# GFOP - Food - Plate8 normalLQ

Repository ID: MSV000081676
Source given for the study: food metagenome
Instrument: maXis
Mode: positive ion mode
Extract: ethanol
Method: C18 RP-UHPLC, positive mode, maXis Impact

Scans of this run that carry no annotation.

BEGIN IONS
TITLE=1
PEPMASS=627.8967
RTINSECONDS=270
89.0619 50
133.0881 100
145.0882 10
177.1153 38
221.1429 8
349.1894 7
393.2167 9
437.2446 14
481.2702 15
525.2971 17
537.2979 8
569.3257 15
581.3250 8
613.3525 9
END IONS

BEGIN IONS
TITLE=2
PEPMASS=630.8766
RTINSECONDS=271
89.0618 57
133.0881 100
134.0917 8
145.0887 11
177.1157 38
349.1880 9
393.2164 11
437.2436 13
481.2715 19
525.2990 18
569.3252 18
581.3246 10
613.3503 11
625.3525 9
END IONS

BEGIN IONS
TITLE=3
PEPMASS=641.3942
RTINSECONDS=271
87.0458 8
89.0618 53
101.0620 7
102.0690 5
124.0822 5
131.0725 6
133.0880 100
134.0918 8
145.0882 11
175.0991 5
177.1149 34
221.1413 5
638.3553 9
638.8588 5
END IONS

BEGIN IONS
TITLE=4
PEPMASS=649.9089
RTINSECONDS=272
87.0459 8
89.0618 50
101.0616 8
133.0878 100
145.0884 10
177.1150 42
221.1417 9
393.2163 8
437.2421 10
481.2697 16
525.2966 16
569.3236 14
581.3263 8
613.3510 10
END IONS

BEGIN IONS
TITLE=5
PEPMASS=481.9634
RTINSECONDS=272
73.0304 7
80.0583 8
87.0468 13
89.0621 77
99.0468 6
101.0622 27
102.0687 9
124.0815 11
131.0745 7
133.0880 100
134.0937 8
145.0845 20
177.1145 20
195.0528 6
END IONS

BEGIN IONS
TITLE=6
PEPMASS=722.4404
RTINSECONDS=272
87.0462 8
89.0616 61
99.0459 5
101.0625 9
131.0733 8
133.0883 100
134.0913 7
145.0888 10
175.0980 6
177.1137 39
178.1181 5
221.1414 7
663.3774 5
663.8743 5
END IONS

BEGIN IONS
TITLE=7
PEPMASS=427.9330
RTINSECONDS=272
58.0459 10
73.0313 15
80.0560 14
87.0458 20
89.0620 100
90.0659 9
101.0610 15
102.0685 21
124.0837 19
133.0886 90
134.0904 9
145.0873 20
146.0959 8
177.1139 26
END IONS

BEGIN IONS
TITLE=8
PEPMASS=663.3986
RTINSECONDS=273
87.0451 7
89.0610 45
101.0611 6
102.0682 5
124.0821 5
131.0715 5
133.0871 100
134.0911 7
145.0872 11
146.0948 4
175.0989 5
177.1139 34
221.1409 6
660.3633 6
END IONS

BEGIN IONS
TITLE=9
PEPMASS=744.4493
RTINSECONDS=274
87.0453 7
89.0608 44
101.0612 9
131.0721 6
133.0873 100
134.0904 11
145.0873 10
175.0987 6
177.1142 43
221.1383 7
239.1520 5
327.2034 5
685.3826 6
741.4105 5
END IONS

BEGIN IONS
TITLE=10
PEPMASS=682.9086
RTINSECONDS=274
89.0615 45
133.0872 100
144.0787 12
177.1143 42
221.1417 12
393.2141 12
437.2394 14
481.2657 18
525.2945 24
569.3201 24
581.3210 10
613.3470 18
625.3496 12
657.3734 11
END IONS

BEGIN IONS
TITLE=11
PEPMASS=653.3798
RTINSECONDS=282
89.0592 59
101.0586 6
131.0689 6
131.1046 21
133.0844 100
134.0880 10
145.0843 10
175.0941 6
175.1313 12
177.1096 43
221.1354 6
633.3974 12
650.4250 14
651.4293 6
END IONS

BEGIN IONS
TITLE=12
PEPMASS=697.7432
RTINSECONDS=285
87.0452 7
89.0592 58
101.0580 7
131.0687 8
131.1063 12
133.0851 100
134.0880 8
145.0855 10
175.0960 6
175.1323 7
177.1105 32
221.1368 7
694.4540 9
695.4585 7
END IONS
